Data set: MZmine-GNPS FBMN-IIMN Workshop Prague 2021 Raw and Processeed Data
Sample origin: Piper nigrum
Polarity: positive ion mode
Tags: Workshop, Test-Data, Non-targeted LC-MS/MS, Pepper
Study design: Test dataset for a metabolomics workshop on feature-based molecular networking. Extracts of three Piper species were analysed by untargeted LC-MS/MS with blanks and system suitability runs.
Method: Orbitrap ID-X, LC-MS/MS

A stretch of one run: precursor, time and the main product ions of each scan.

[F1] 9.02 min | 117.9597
# VS (50-100%)
58.0649 / 59.0727
# W (0-5%)
76.9327

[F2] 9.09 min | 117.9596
# VS (50-100%)
58.0649 / 59.0727
# W (0-5%)
76.9327

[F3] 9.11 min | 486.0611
# VS (50-100%)
135.0439 / 190.0623 / 233.0810
# M (5-20%)
148.0516 / 175.0755 / 202.0621 / 203.0701 / 205.0857 / 215.0708 / 231.9819 / 304.0730 / 336.0977 / 377.0117 / 390.0184 / 392.0338 / 395.0208
# W (0-5%)
367.0217 / 394.0107

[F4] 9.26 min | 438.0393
# VS (50-100%)
207.9819 / 362.0230
# S (20-50%)
148.0519 / 221.9613 / 231.9820 / 304.0733 / 364.0024 / 366.0181 / 394.0132
# M (5-20%)
172.0521 / 225.9927 / 239.9720 / 249.9921 / 306.0890 / 320.0132 / 350.9948 / 376.0033 / 380.0347

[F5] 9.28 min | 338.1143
# VS (50-100%)
135.0436
# S (20-50%)
145.0644 / 160.0515 / 173.0595 / 175.0751
# M (5-20%)
117.0695 / 130.0410 / 131.0488 / 136.0508 / 148.0514 / 149.0594 / 161.0593 / 185.0594 / 203.0698
# W (0-5%)
132.0525 / 162.0630 / 165.0906 / 262.0952

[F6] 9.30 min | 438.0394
# VS (50-100%)
148.0514 / 225.9925 / 249.9926 / 362.0245 / 364.0037 / 366.0191 / 380.0360
# S (20-50%)
207.9817 / 221.9615 / 231.9821 / 239.9717 / 304.0737 / 394.0150
# M (5-20%)
172.0516 / 306.0897 / 336.0092 / 376.0046 / 382.0147

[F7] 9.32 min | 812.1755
# VS (50-100%)
135.0439 / 277.0162 / 362.0231 / 380.0342 / 412.0603
# S (20-50%)
203.0701 / 276.0083 / 410.0449
# M (5-20%)
160.0518 / 175.0754 / 191.9869 / 207.9818 / 245.9975 / 295.0266 / 334.0285 / 352.0389 / 364.0390 / 394.0112

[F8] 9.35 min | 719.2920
# VS (50-100%)
514.1807 / 674.2537 / 675.2604 / 702.2843
# S (20-50%)
513.1766 / 556.1914 / 614.2322 / 615.2413 / 616.2480 / 643.2706
# M (5-20%)
524.1655 / 542.2120 / 573.1953 / 574.2012 / 632.2446 / 642.2558 / 647.2299 / 676.2644

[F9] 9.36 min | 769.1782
# VS (50-100%)
383.0452
# S (20-50%)
135.0446 / 210.9914 / 249.0070 / 385.0616
# M (5-20%)
218.9961 / 246.9925 / 248.0002 / 275.9961 / 277.0040 / 278.0197 / 292.9966 / 355.0504 / 367.0493 / 381.0393 / 382.0415 / 413.0575 / 415.0704

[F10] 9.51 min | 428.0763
# VS (50-100%)
210.9898 / 277.0003
# M (5-20%)
135.0438 / 211.9978 / 227.0211 / 249.0057 / 264.0281 / 275.9923 / 344.0539 / 428.0749
# W (0-5%)
220.9851 / 221.0111 / 234.0054 / 247.9981 / 293.0315

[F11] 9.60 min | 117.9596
# VS (50-100%)
58.0649 / 59.0727
# W (0-5%)
76.9327 / 95.0488

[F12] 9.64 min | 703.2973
# VS (50-100%)
657.2650 / 658.2724 / 685.2958 / 703.3072
# S (20-50%)
497.1893 / 556.2036
# M (5-20%)
557.2109 / 629.2340 / 630.2410 / 633.2646 / 644.2574 / 659.2776
# W (0-5%)
469.1584 / 483.1739 / 498.1972 / 573.2411 / 627.2543

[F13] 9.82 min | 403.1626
# VS (50-100%)
169.0157 / 195.0313
# S (20-50%)
145.0155 / 154.9998 / 157.0155 / 171.0313 / 173.0107 / 183.0312 / 185.0105 / 187.0261 / 195.0672 / 197.0469 / 199.0261 / 213.0421 / 238.0866 / 239.0944 / 269.1051 / 298.1079

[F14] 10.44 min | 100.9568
# VS (50-100%)
59.0601
# M (5-20%)
58.0285 / 60.0441

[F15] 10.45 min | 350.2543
# VS (50-100%)
133.1039
# S (20-50%)
105.0726 / 143.0884 / 171.1197
# M (5-20%)
107.0518 / 109.0312 / 115.0934 / 135.0832 / 156.1201
# W (0-5%)
91.0207

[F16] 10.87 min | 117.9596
# VS (50-100%)
58.0649 / 59.0728
# W (0-5%)
76.9327 / 94.9434 / 95.0489

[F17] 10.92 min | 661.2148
# VS (50-100%)
574.2050
# S (20-50%)
501.1761 / 530.2141 / 539.1923 / 557.2029 / 615.2081
# M (5-20%)
429.1912 / 473.1821 / 502.2051 / 527.1571 / 529.2130 / 540.1909 / 546.2093 / 558.2051 / 573.2004 / 643.2045
# W (0-5%)
428.1836 / 485.2268

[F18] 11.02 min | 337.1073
# VS (50-100%)
131.0497 / 149.0604 / 161.0603 / 165.0919 / 177.0921
# S (20-50%)
135.0446 / 151.0760
# M (5-20%)
103.0545 / 146.0733 / 147.0444 / 150.0672 / 173.0609 / 185.0602 / 189.0919 / 231.0818 / 261.0922 / 289.0871
# W (0-5%)
176.0488

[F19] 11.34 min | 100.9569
# VS (50-100%)
59.0605
# M (5-20%)
58.0289 / 60.0446

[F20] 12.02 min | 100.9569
# VS (50-100%)
59.0601
# M (5-20%)
60.0442
# W (0-5%)
58.0286

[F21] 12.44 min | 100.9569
# VS (50-100%)
59.0605
# M (5-20%)
58.0288 / 60.0445
# W (0-5%)
59.0321

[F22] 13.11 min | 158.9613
# VS (50-100%)
76.9326 / 94.9432
# S (20-50%)
55.9342 / 117.9592
# M (5-20%)
59.9300 / 72.9368 / 90.9474 / 105.0695
# W (0-5%)
71.9290 / 100.9564 / 131.0852

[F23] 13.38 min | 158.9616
# VS (50-100%)
76.9326
# S (20-50%)
55.9342 / 94.9432 / 117.9592
# M (5-20%)
59.9300 / 72.9368 / 90.9474
# W (0-5%)
99.9486 / 100.9564

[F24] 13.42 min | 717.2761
# VS (50-100%)
585.2438 / 586.2465 / 643.2496
# S (20-50%)
527.1644 / 528.1669 / 539.2014 / 540.2034 / 557.2448 / 629.2316 / 630.2778 / 658.2685
# M (5-20%)
455.1793 / 456.1869 / 483.1742 / 529.2181 / 615.2437 / 628.2267 / 671.2448

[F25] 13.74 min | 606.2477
# VS (50-100%)
473.2000 / 547.2368
# M (5-20%)
441.1712 / 474.2074 / 475.2161 / 505.2272 / 533.2210 / 546.2288 / 563.2327 / 606.2509
# W (0-5%)
445.2048 / 487.2167 / 501.2303 / 519.2313 / 531.2061 / 591.2300

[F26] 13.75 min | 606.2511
# VS (50-100%)
473.1965 / 547.2333
# M (5-20%)
474.2036 / 475.2126 / 505.2221 / 519.2326 / 531.2018 / 533.2174 / 546.2247 / 563.2268 / 606.2465
# W (0-5%)
441.1685 / 445.2004 / 487.2113 / 501.2263 / 506.2285 / 591.2225

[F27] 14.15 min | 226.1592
# VS (50-100%)
98.9610 / 99.9688 / 116.9716 / 117.9794
# S (20-50%)
114.9559 / 115.9637 / 226.1591
# M (5-20%)
57.9346 / 58.9424 / 75.9450 / 84.9453 / 126.9670 / 134.0960 / 139.9624 / 139.9875 / 140.9953
# W (0-5%)
102.9556 / 127.9750

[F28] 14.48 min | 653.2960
# VS (50-100%)
575.2682
# M (5-20%)
132.1317 / 134.0600 / 204.0654 / 247.9390 / 307.1105 / 339.1347 / 486.2047 / 487.2174 / 488.2231 / 496.2741 / 519.2368 / 529.2269 / 547.2383 / 635.2875

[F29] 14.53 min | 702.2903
# VS (50-100%)
89.0607 / 571.2642
# S (20-50%)
133.0877 / 513.1846 / 525.2214 / 614.2468 / 643.2857
# M (5-20%)
87.0451 / 177.1149 / 469.1949

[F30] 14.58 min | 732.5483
# VS (50-100%)
89.0607
# S (20-50%)
133.0877
# M (5-20%)
87.0449 / 177.1142 / 525.2897 / 526.2955 / 584.3039 / 613.3075 / 654.3169
# W (0-5%)
184.0745 / 330.0639 / 509.2864 / 518.2646 / 697.7431

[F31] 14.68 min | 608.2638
# VS (50-100%)
503.2438
# S (20-50%)
475.2122 / 521.2534 / 549.2567
# M (5-20%)
420.2322 / 459.2113 / 460.2247 / 476.2182 / 477.2267 / 502.2357 / 507.8123 / 548.2373
# W (0-5%)
119.0309 / 258.9528

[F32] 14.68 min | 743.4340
# VS (50-100%)
465.2164 / 519.3007
# M (5-20%)
95.0864 / 97.0294 / 98.0710 / 243.0881 / 281.1758 / 335.2623 / 677.0095

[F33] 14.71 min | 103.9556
# VS (50-100%)
60.0805
# S (20-50%)
58.0649 / 62.9288
# M (5-20%)
60.9574

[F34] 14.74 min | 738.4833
# VS (50-100%)
93.0710 / 147.1189 / 335.2632
# S (20-50%)
91.0554 / 95.0867 / 105.0712 / 107.0869 / 109.1026 / 119.0870 / 121.1027 / 161.1346 / 171.1194 / 207.1411 / 281.1797 / 541.3971
# M (5-20%)
133.1030 / 145.1034 / 189.1304

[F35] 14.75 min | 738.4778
# VS (50-100%)
93.0709 / 147.1188 / 171.1193 / 281.1793 / 335.2627
# S (20-50%)
91.0553 / 95.0502 / 95.0866 / 105.0711 / 107.0867 / 109.1024 / 119.0870 / 121.1026 / 145.1031 / 161.1346 / 189.1301 / 207.1410 / 541.3965

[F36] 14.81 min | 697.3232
# VS (50-100%)
529.2233
# S (20-50%)
499.2126 / 527.2069 / 601.2445
# M (5-20%)
276.0980 / 500.2145 / 517.2192 / 528.2186 / 531.2069 / 555.2037 / 557.2554 / 573.2487 / 575.2564 / 587.2280

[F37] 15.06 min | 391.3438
# VS (50-100%)
89.0599
# S (20-50%)
133.0864
# M (5-20%)
149.0239 / 195.1236
# W (0-5%)
107.0705 / 151.0969

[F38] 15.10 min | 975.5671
# VS (50-100%)
681.3443 / 975.5632
# S (20-50%)
697.3373
# M (5-20%)
113.8985 / 207.8354 / 519.2939 / 535.2916 / 813.5112
# W (0-5%)
103.1298 / 104.8475

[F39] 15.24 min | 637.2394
# VS (50-100%)
561.2231
# S (20-50%)
459.2180 / 503.2434
# M (5-20%)
531.2394 / 549.2498 / 559.2624 / 577.2768 / 591.2575 / 609.2714
# W (0-5%)
126.0947 / 485.2329 / 515.2397 / 533.2494 / 619.2828

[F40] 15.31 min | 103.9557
# VS (50-100%)
60.0805
# S (20-50%)
58.0648 / 62.9287
# M (5-20%)
59.0727

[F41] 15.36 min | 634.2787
# VS (50-100%)
473.2001 / 533.2222 / 575.2688
# M (5-20%)
441.1714 / 445.2057 / 474.2083 / 475.2162 / 487.2159 / 501.2014 / 502.2384 / 547.2464 / 559.2370 / 574.2601 / 591.2631 / 602.2556 / 619.2587 / 634.2819
# W (0-5%)
515.2107

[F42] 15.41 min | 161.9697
# VS (50-100%)
127.0180 / 146.0955 / 147.0868 / 147.1039
# S (20-50%)
50.0652 / 73.0281

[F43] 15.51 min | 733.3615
# VS (50-100%)
535.2424 / 576.2819
# S (20-50%)
89.0608 / 475.2203 / 476.2281 / 575.2731 / 636.3031
# M (5-20%)
133.0875 / 474.2097 / 503.2143 / 577.2896 / 604.2803 / 621.2742 / 635.2896
# W (0-5%)
87.0449 / 549.2592 / 561.2632 / 666.5826

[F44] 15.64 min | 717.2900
# VS (50-100%)
629.2822 / 630.2910
# S (20-50%)
89.0608 / 557.2613 / 601.2526 / 607.3012 / 612.2441 / 628.2403
# M (5-20%)
90.0644 / 133.0879 / 529.2280 / 583.2396 / 611.2349 / 615.2659 / 657.2797 / 671.2601 / 717.3004
# W (0-5%)
95.0862

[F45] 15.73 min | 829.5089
# VS (50-100%)
519.2921 / 743.4324
# S (20-50%)
783.4634 / 829.5046
# M (5-20%)
243.0845 / 333.2026 / 335.2580 / 465.2090 / 505.2409 / 551.2818 / 591.3127 / 701.4174 / 703.3993
# W (0-5%)
371.1689 / 519.2026 / 519.3834

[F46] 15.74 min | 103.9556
# VS (50-100%)
60.0805
# S (20-50%)
58.0648 / 62.9287
# W (0-5%)
59.0728

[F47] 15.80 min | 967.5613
# VS (50-100%)
967.5680
# S (20-50%)
209.1169 / 237.1124 / 659.3624 / 711.3174 / 805.5170
# M (5-20%)
170.9972 / 210.1203 / 238.1160 / 497.3118 / 683.3575

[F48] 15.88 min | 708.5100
# VS (50-100%)
495.2732
# S (20-50%)
439.2105 / 551.3370
# M (5-20%)
383.1471 / 607.4008 / 708.5043
# W (0-5%)
495.1891

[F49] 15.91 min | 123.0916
# VS (50-100%)
123.0913
# S (20-50%)
82.0648
# M (5-20%)
80.0572
# W (0-5%)
53.0384 / 54.0418 / 55.0540 / 65.0383 / 67.0413 / 67.0540 / 79.0539 / 80.0491 / 81.0696 / 106.0651 / 107.0683 / 108.0678 / 108.0761

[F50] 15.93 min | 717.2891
# VS (50-100%)
89.0608
# S (20-50%)
133.0877
# M (5-20%)
87.0451 / 90.0637 / 95.0868 / 109.1025 / 134.0910 / 162.9824 / 192.9513 / 208.0805 / 300.9808 / 382.1848 / 576.5146 / 601.2499 / 612.2418 / 629.2670 / 630.2837

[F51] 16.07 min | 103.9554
# VS (50-100%)
60.0805
# S (20-50%)
58.0649 / 62.9287
# M (5-20%)
59.0729

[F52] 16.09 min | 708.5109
# VS (50-100%)
495.2769
# S (20-50%)
439.2130 / 551.3405
# M (5-20%)
383.1495 / 495.1893 / 607.4056 / 708.5099
# W (0-5%)
89.0614

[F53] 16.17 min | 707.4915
# VS (50-100%)
707.5016
# M (5-20%)
496.2765 / 529.2609 / 557.2586 / 574.2646 / 603.3060
# W (0-5%)
225.8762 / 533.2239 / 546.2670 / 559.2397 / 634.2829

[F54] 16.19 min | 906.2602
# VS (50-100%)
285.0098 / 299.0616 / 359.0278
# S (20-50%)
149.0446 / 167.0554 / 221.0844 / 225.0430 / 239.0949 / 281.0521 / 341.0176 / 355.0692
# M (5-20%)
227.0220 / 268.9784 / 305.9804 / 324.9858 / 341.3044 / 344.9757 / 418.9947

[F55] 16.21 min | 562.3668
# VS (50-100%)
405.1825
# S (20-50%)
89.0594 / 349.1197
# M (5-20%)
133.0850 / 151.0966 / 171.0201 / 195.1225 / 255.0773 / 262.2528 / 293.0579 / 461.2444
# W (0-5%)
97.9918 / 262.0230 / 497.0964

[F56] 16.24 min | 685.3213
# VS (50-100%)
524.2755 / 525.2831 / 551.2646 / 552.2694
# S (20-50%)
479.2419 / 508.2768 / 509.2550 / 522.2622 / 523.2668 / 569.2742 / 612.2916
# M (5-20%)
478.2332 / 482.2645 / 510.2574 / 535.2667 / 536.2722 / 597.2701 / 611.2841

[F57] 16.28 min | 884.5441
# VS (50-100%)
545.2169 / 547.2330
# S (20-50%)
473.1962 / 533.2172 / 605.2383 / 606.2463
# M (5-20%)
474.2036 / 506.2293 / 517.2226 / 530.2268 / 534.2263 / 546.2266 / 574.2186
# W (0-5%)
475.2115 / 500.2165 / 573.2142 / 577.2462 / 591.2254

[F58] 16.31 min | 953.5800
# VS (50-100%)
659.3610 / 953.5792
# S (20-50%)
697.3408
# M (5-20%)
347.0939 / 405.1378 / 497.3123 / 535.2857 / 791.5272 / 838.2731
# W (0-5%)
96.1069 / 125.0005 / 160.8072

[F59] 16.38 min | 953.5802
# VS (50-100%)
697.3389 / 953.5774
# S (20-50%)
659.3593
# M (5-20%)
347.0930 / 405.1373 / 497.3070 / 535.2859 / 791.5256
# W (0-5%)
105.9566 / 363.0901 / 365.1040 / 731.3815 / 883.4988

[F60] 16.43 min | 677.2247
# VS (50-100%)
489.1601 / 617.2078
# S (20-50%)
516.1445
# M (5-20%)
515.1387 / 517.1552 / 529.1532
# W (0-5%)
97.0838 / 118.8817 / 487.1028
